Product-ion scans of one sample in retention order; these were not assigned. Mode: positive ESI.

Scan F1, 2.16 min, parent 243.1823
     peak_mz      rel_int
=========================
      91.054            7
     102.086           22
     103.091            5
     123.113           16
     186.013            6
     207.178           10
     215.147            8
     225.147            6
     230.076            7
     243.183          100

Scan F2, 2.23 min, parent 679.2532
     peak_mz      rel_int
=========================
     337.106           42
     338.100            9
     339.103            3
     365.136          100
     366.104            5
     366.143           23
     367.141            3
     492.046            4
     550.985            3
     559.938            3

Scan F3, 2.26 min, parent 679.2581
     peak_mz      rel_int
=========================
     337.104           46
     338.107            7
     365.085            3
     365.137          100
     366.140           29
     366.186            3
     393.102            3
     458.917            3
     519.175            4
     617.174            3

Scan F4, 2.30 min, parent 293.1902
     peak_mz      rel_int
=========================
     102.086           28
     123.114            8
     124.117           12
     184.020            7
     193.137           35
     202.103           10
     233.069            7
     267.062            7
     272.105            8
     293.191          100

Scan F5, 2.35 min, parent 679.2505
     peak_mz      rel_int
=========================
     130.998            3
     337.105           44
     338.109           11
     365.136          100
     366.134           16
     373.868            3
     535.489            3

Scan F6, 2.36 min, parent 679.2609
     peak_mz      rel_int
=========================
     319.982            6
     337.106          100
     338.112            9
     339.107            6
     365.133           96
     366.140           44
     442.967            9
     506.072            7
     543.494            6
     545.273            6

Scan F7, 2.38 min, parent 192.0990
     peak_mz      rel_int
=========================
     106.902            9
     123.003            9
     150.013            8
     156.846           11
     161.058            8
     173.090            7
     178.964            6
     192.100          100

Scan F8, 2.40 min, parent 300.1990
     peak_mz      rel_int
=========================
     123.115           13
     143.089           32
     193.137           65
     200.142           21
     202.104           26
     216.105           18
     216.122           17
     223.135           13
     250.154           22
     300.198          100

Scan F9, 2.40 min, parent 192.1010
     peak_mz      rel_int
=========================
     130.996            6
     144.956            5
     167.995           14
     171.944            8
     176.983            8
     182.028           11
     192.098          100

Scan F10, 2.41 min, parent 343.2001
     peak_mz      rel_int
=========================
     105.030           17
     123.071            8
     163.071          100
     164.074           17
     202.100           21
     243.143           18
     250.088            7
     257.171            7
     328.034            7
     343.198           23

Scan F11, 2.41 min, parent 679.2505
     peak_mz      rel_int
=========================
     251.138            3
     337.107           53
     338.112            5
     365.139          100
     366.140           11
     367.139            4
     543.922            3

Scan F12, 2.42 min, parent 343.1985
     peak_mz      rel_int
=========================
     105.028           36
     123.109           11
     163.074          100
     164.075           21
     185.023            7
     202.108           20
     243.151            8
     321.066           26
     341.255            8
     343.200           26

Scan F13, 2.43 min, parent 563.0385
     peak_mz      rel_int
=========================
     156.010            4
     271.032           11
     272.030            4
     293.014          100
     294.018           16
     295.009            6

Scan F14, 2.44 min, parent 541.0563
     peak_mz      rel_int
=========================
     156.008           36
     271.031          100
     272.035           16
     273.031           10

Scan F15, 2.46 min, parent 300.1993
     peak_mz      rel_int
=========================
     123.112           14
     191.828            7
     193.137           82
     216.122           37
     230.139            7
     234.176           24
     255.998           10
     284.179            9
     298.143           13
     300.197          100

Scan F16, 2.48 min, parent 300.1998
     peak_mz      rel_int
=========================
      81.064            6
     102.087           39
     123.107            9
     124.115            6
     177.003           11
     193.138          100
     202.105           26
     216.121           29
     239.139            7
     300.197           64

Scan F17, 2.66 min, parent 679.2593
     peak_mz      rel_int
=========================
     337.107           48
     338.111           21
     365.136          100
     366.140           19
     367.140            4
     562.067            3
     622.016            4

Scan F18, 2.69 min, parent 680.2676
     peak_mz      rel_int
=========================
     337.103           44
     338.110           11
     339.108            4
     365.137          100
     366.142           18
     367.146            4
     621.989            4

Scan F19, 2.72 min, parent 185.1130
     peak_mz      rel_int
=========================
      79.016            9
     105.926            9
     113.960            7
     129.077            7
     145.936            9
     146.953            7
     155.959           10
     161.972           13
     163.112           13
     185.115          100

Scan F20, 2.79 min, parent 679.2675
     peak_mz      rel_int
=========================
     337.103           43
     338.109           20
     365.135          100
     366.141           31
     367.144            4

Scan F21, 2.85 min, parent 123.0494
     peak_mz      rel_int
=========================
     122.070           11
     123.024            7
     123.049          100
     123.093           13

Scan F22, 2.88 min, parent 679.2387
     peak_mz      rel_int
=========================
     233.082            3
     337.104           62
     338.109            6
     365.136          100
     366.138           19
     367.138            4
     473.120            6
     474.544            4
     522.967            3
     623.043            3

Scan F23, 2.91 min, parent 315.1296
     peak_mz      rel_int
=========================
     105.030           12
     149.056          100
     150.059           15

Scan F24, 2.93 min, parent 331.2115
     peak_mz      rel_int
=========================
      89.055            9
     109.061            8
     149.057          100
     242.073           10
     260.997           11
     261.998            7
     268.021            8
     284.074            9
     329.197            8
     331.209           67

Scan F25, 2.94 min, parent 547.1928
     peak_mz      rel_int
=========================
     233.078           14
     337.105          100
     338.108           23
     339.099            4

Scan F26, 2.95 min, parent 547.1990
     peak_mz      rel_int
=========================
     233.080           16
     337.105          100
     338.110           11
     339.116            4

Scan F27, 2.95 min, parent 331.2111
     peak_mz      rel_int
=========================
     105.025            8
     149.057          100
     150.067            9
     151.016            7
     178.973            9
     180.093           10
     233.049            7
     238.009            9
     259.012            7
     329.190           15

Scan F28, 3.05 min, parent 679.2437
     peak_mz      rel_int
=========================
     328.949            3
     337.103           42
     338.110           13
     365.136          100
     366.138           19
     367.140            3
     475.540            3

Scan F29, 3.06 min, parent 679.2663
     peak_mz      rel_int
=========================
     233.051            4
     250.113            3
     337.106           58
     338.103            8
     338.130            4
     339.121            3
     365.137          100
     366.138           39
     367.141            4
     408.447            4

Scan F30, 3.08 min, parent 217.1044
     peak_mz      rel_int
=========================
      95.007           10
      95.046           10
     105.034            8
     167.022            9
     172.059           14
     174.977           10
     177.003           15
     195.051           20
     197.014           17
     217.106          100

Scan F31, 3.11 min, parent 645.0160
     peak_mz      rel_int
=========================
      87.037           39
     125.055           39
     237.040           39
     346.994           51
     423.170           54
     435.087           43
     479.473           49
     525.082           49
     627.981           42
     645.016          100

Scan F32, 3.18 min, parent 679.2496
     peak_mz      rel_int
=========================
     337.103           57
     338.112            5
     339.111            3
     348.948            3
     365.136          100
     366.139           15
     367.145            9
     541.016            3

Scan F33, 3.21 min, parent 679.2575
     peak_mz      rel_int
=========================
     337.106           67
     338.110           15
     365.138          100
     366.140           22
     676.281            3

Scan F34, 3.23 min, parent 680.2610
     peak_mz      rel_int
=========================
     337.108           60
     338.108           12
     339.105            6
     365.051            4
     365.137          100
     366.142           27
     367.138            6
     471.786            3
     514.038            3

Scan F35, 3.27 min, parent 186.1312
     peak_mz      rel_int
=========================
      75.020           16
      79.014            7
      83.078            6
     127.092           13
     137.050            6
     145.100           15
     163.112          100
     164.112            9
     181.125           39
     186.131           33

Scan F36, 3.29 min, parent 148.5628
     peak_mz      rel_int
=========================
     105.030          100
     137.032           27

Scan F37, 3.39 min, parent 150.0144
     peak_mz      rel_int
=========================
     105.029          100

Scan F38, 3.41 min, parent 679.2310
     peak_mz      rel_int
=========================
     337.106           49
     338.011            4
     338.109           15
     365.135          100
     366.141           40
     367.147            4
     472.280            4
     498.040            3
     677.331            4

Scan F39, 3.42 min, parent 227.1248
     peak_mz      rel_int
=========================
     105.029           21
     149.055           16
     167.031           11
     181.949            8
     183.097           10
     184.944            8
     186.089            7
     191.033           11
     213.024            7
     227.125          100

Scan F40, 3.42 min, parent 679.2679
     peak_mz      rel_int
=========================
     337.103           45
     338.108           11
     365.136          100
     366.139           20
     367.137            3
     378.655            3
     525.013            4

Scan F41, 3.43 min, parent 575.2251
     peak_mz      rel_int
=========================
     245.165            5
     261.105           36
     262.120           11
     337.103          100
     338.110           20
     365.020            5
     365.140           29
     366.137           19
     391.031            6
     436.987            5

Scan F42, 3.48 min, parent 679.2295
     peak_mz      rel_int
=========================
     179.097            3
     266.989            4
     337.105           73
     338.108           21
     358.884            3
     365.138          100
     366.140           27
     367.153            3
     574.228            4
     622.029            4

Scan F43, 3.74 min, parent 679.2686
     peak_mz      rel_int
=========================
     149.094            4
     222.995            4
     286.151            5
     337.103           52
     338.100            5
     363.176            4
     365.136          100
     366.139           35
     367.142            5
     367.162            5

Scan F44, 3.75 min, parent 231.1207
     peak_mz      rel_int
=========================
      90.938           25
     105.027          100
     178.996           39
     188.020           56
     190.012           42
     192.980           34
     209.034           31
     209.062           42

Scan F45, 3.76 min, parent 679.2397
     peak_mz      rel_int
=========================
     238.982            4
     337.104           76
     338.108           16
     365.135          100
     366.143           12
     372.658            4
     391.072            4
     521.244            6
     577.402            4
     638.144            4

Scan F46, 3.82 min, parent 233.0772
     peak_mz      rel_int
=========================
     105.027            4
     107.946            6
     149.935            6
     192.004            5
     193.981            6
     199.034            6
     209.062           16
     215.022            5
     218.068            5
     233.075          100

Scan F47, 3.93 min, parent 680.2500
     peak_mz      rel_int
=========================
     337.037            3
     337.105           37
     338.105           12
     365.138          100
     366.137           11
     472.241            3

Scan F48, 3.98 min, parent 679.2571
     peak_mz      rel_int
=========================
     105.029            3
     337.075            4
     337.107           53
     338.111           12
     365.134          100
     366.139           26
     367.151            3
     400.034            3
     429.098            4
     638.129            3

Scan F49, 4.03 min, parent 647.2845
     peak_mz      rel_int
=========================
     185.021            3
     185.047            4
     337.105           98
     338.111           18
     437.192          100
     438.196           36
     504.386            3
     644.009            6

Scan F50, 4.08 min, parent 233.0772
     peak_mz      rel_int
=========================
     105.030           13
     149.939            4
     155.958            5
     197.009            4
     209.068            4
     225.067            4
     233.078          100

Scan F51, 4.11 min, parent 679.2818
     peak_mz      rel_int
=========================
     268.164            4
     337.106           35
     338.110            8
     365.031            4
     365.136          100
     366.140           38
     563.505            3
     580.094            3

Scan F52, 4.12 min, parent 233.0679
     peak_mz      rel_int
=========================
     105.028          100
     154.936           40
     196.994           49
     199.043           57
     210.958           43
     211.981           40
     227.934           66

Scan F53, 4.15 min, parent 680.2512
     peak_mz      rel_int
=========================
     176.891            4
     324.081            3
     337.103           58
     338.104           11
     365.136          100
     366.141           10
     367.137            4

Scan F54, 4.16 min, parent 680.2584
     peak_mz      rel_int
=========================
     337.070            4
     337.106           60
     338.106           12
     365.136          100
     366.140           27
     367.143            6

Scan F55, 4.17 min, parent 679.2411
     peak_mz      rel_int
=========================
     337.104           37
     338.108           14
     365.136          100
     366.139           29

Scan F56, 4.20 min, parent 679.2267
     peak_mz      rel_int
=========================
     165.127            4
     216.057            4
     337.105           38
     338.112           17
     339.109           10
     365.135          100
     366.146           19
     367.141            6
     598.476            4
     609.053            5

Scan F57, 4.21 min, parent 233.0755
     peak_mz      rel_int
=========================
     130.078            6
     138.042            5
     150.930            5
     152.966            5
     179.002           11
     190.016            4
     197.010           20
     217.166            4
     220.027            5
     233.078          100

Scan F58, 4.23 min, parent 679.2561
     peak_mz      rel_int
=========================
     337.105           57
     338.107           10
     365.137          100
     365.202            4
     366.137           17
     535.830            3

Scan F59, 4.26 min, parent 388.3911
     peak_mz      rel_int
=========================
     131.968           88
     142.964           56
     149.056           66
     186.944           66
     188.046          100
     239.003           88
     328.979           81
     332.037           84
     369.395           63
     382.234           94

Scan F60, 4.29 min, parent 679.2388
     peak_mz      rel_int
=========================
     337.104           44
     338.110           16
     365.135          100
     366.138           17
     588.783            3

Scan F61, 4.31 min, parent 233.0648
     peak_mz      rel_int
=========================
     105.028          100
     189.043           56
     209.037           37
     210.943           52

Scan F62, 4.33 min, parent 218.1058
     peak_mz      rel_int
=========================
     105.028          100
     106.026           27
     178.006           23
     179.000           22
     195.052           31
     197.016           25
     198.020           34
     201.050           22
     204.057           69
     218.107           74

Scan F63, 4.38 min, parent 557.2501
     peak_mz      rel_int
=========================
     241.135            7
     295.152            8
     337.104          100
     338.103           17
     338.157            8
     381.128            8
     419.514           10
     453.176            8
     482.013            9
     503.530           12

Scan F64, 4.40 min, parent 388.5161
     peak_mz      rel_int
=========================
     127.003           36
     149.019           33
     155.007           34
     283.978           39
     296.327          100
     305.131           30
     315.046           36
     315.891           33
     328.911           33
     368.401           44

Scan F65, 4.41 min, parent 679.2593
     peak_mz      rel_int
=========================
     337.106           39
     338.109           12
     365.135          100
     366.137           15

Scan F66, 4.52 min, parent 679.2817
     peak_mz      rel_int
=========================
     133.086            4
     158.962            3
     245.138            3
     337.105           62
     338.109           21
     365.135          100
     366.141           28
     367.141            3
     486.811            3
     622.018            3

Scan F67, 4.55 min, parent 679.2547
     peak_mz      rel_int
=========================
     322.986            4
     335.181            4
     337.103           68
     338.106           30
     339.111            4
     365.135          100
     366.141           34
     551.840            4
     635.047            6
     677.355            6

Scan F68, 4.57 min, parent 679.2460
     peak_mz      rel_int
=========================
     337.105           47
     338.107           12
     365.136          100
     366.137           16

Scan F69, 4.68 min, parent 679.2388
     peak_mz      rel_int
=========================
     297.281            4
     300.120            4
     337.105           52
     365.139          100
     366.141           34
     367.145            7
     531.329            4
     584.022            4
     639.102            3
     640.465            3

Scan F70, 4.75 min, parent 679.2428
     peak_mz      rel_int
=========================
     167.950            3
     218.088            4
     281.042            4
     337.107           57
     338.109           15
     365.137          100
     366.141           23
     367.149            6
     425.008            4
     633.103            3

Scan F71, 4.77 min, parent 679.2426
     peak_mz      rel_int
=========================
     337.104           72
     338.110            7
     339.119            5
     365.135          100
     366.143           35
     367.148            5
     422.055            3

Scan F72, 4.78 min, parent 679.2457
     peak_mz      rel_int
=========================
     337.106           34
     338.104           13
     365.136          100
     366.139           19

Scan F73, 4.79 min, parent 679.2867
     peak_mz      rel_int
=========================
     337.105           56
     338.115            8
     339.112            4
     365.069            4
     365.136          100
     366.138           34
     367.153            6
     628.052            3

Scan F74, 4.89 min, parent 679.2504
     peak_mz      rel_int
=========================
     337.106           52
     338.108           14
     339.111            5
     365.136          100
     366.137           27
     367.142            8

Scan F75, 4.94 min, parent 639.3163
     peak_mz      rel_int
=========================
     281.109           13
     301.040           11
     325.196           87
     326.196           12
     328.147            9
     337.106          100
     338.107           33
     356.219            9
     625.397           11
     637.179           12

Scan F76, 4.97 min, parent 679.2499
     peak_mz      rel_int
=========================
     337.105           39
     338.109           15
     365.137          100
     366.141           26
     367.146            4

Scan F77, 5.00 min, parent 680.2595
     peak_mz      rel_int
=========================
     337.105           45
     338.104            8
     339.108            3
     365.137          100
     366.141           18

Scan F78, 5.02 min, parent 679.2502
     peak_mz      rel_int
=========================
     337.104           54
     338.108           17
     365.136          100
     366.140           28

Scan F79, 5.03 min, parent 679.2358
     peak_mz      rel_int
=========================
     337.104           50
     338.107            6
     365.137          100
     366.137           25
     367.142            6

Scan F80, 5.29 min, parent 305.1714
     peak_mz      rel_int
=========================
     165.940          100
     200.924           77
     217.077           68
     244.886           65
     245.985           65
     255.125           58
     303.121           61

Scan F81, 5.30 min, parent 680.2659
     peak_mz      rel_int
=========================
     337.104           60
     338.108           15
     365.136          100
     366.141           24
     367.135            4

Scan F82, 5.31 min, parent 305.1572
     peak_mz      rel_int
=========================
     113.131            7
     151.943            6
     161.131            6
     166.991            5
     173.135            7
     197.915            6
     230.866            7
     280.864           11
     285.027           14
     305.157          100

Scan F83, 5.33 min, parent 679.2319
     peak_mz      rel_int
=========================
     337.105           47
     338.107            9
     365.137          100
     366.139           24

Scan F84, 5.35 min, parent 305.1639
     peak_mz      rel_int
=========================
     132.981          100
     194.852           93
     214.968           78
     238.882           81
     245.114           59
     271.055           89
     283.029           74

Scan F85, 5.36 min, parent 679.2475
     peak_mz      rel_int
=========================
     337.104           58
     338.108           11
     365.137          100
     366.140           24

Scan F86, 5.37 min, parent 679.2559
     peak_mz      rel_int
=========================
     337.104           54
     338.106           10
     365.136          100
     366.141           19
     367.146            3

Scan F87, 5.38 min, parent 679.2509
     peak_mz      rel_int
=========================
     337.107           48
     338.103           13
     339.109            3
     365.136          100
     366.138           20
     367.138            3

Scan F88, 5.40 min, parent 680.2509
     peak_mz      rel_int
=========================
     337.103           40
     338.109            8
     365.135          100
     366.139           15
     367.142            3

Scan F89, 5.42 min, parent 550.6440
     peak_mz      rel_int
=========================
     161.066           21
     209.030           28
     287.104           21
     296.334           30
     337.108          100
     338.159           25
     378.271           28
     485.237           28
     548.466           23
     548.495           24

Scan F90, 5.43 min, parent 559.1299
     peak_mz      rel_int
=========================
     212.105            4
     223.059            4
     225.053            4
     337.113            5
     346.000            3
     355.070            4
     357.071            4
     373.100           12
     374.099            6
     559.133          100

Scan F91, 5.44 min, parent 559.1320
     peak_mz      rel_int
=========================
     198.954            3
     225.061            4
     227.035            6
     298.096            4
     301.061            7
     337.105            7
     357.082            5
     372.118            5
     525.282            4
     559.131          100

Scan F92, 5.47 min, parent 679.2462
     peak_mz      rel_int
=========================
     337.103           47
     338.108           11
     365.135          100
     366.139           28

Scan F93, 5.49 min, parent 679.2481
     peak_mz      rel_int
=========================
     337.105           59
     338.108           13
     365.137          100
     366.140           27
     367.136            3

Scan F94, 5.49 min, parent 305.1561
     peak_mz      rel_int
=========================
     107.070            7
     120.982            6
     138.903            5
     165.087            6
     206.104            8
     239.889            6
     254.965            5
     285.038           10
     287.141            5
     305.154          100

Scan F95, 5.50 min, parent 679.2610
     peak_mz      rel_int
=========================
     337.104           54
     338.111           12
     365.136          100
     366.138           27
     367.141            5

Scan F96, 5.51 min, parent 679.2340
     peak_mz      rel_int
=========================
     337.104           48
     338.108           16
     365.136          100
     366.140           21
     367.140            4

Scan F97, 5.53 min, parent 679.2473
     peak_mz      rel_int
=========================
     337.104           38
     338.108           11
     365.136          100
     366.139           15
     367.145            4

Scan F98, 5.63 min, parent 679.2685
     peak_mz      rel_int
=========================
     337.105           60
     338.109           14
     365.135          100
     366.138           28

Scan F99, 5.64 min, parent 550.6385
     peak_mz      rel_int
=========================
     123.037           51
     162.906           43
     277.148           37
     298.349           51
     337.071           36
     337.110           90
     338.106          100
     497.072           36
     548.492           32
     548.597           50

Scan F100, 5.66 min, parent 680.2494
     peak_mz      rel_int
=========================
     337.104           52
     338.109            9
     365.136          100
     366.144           15

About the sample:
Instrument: maXis
Run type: blank
Data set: DrugMetabolism
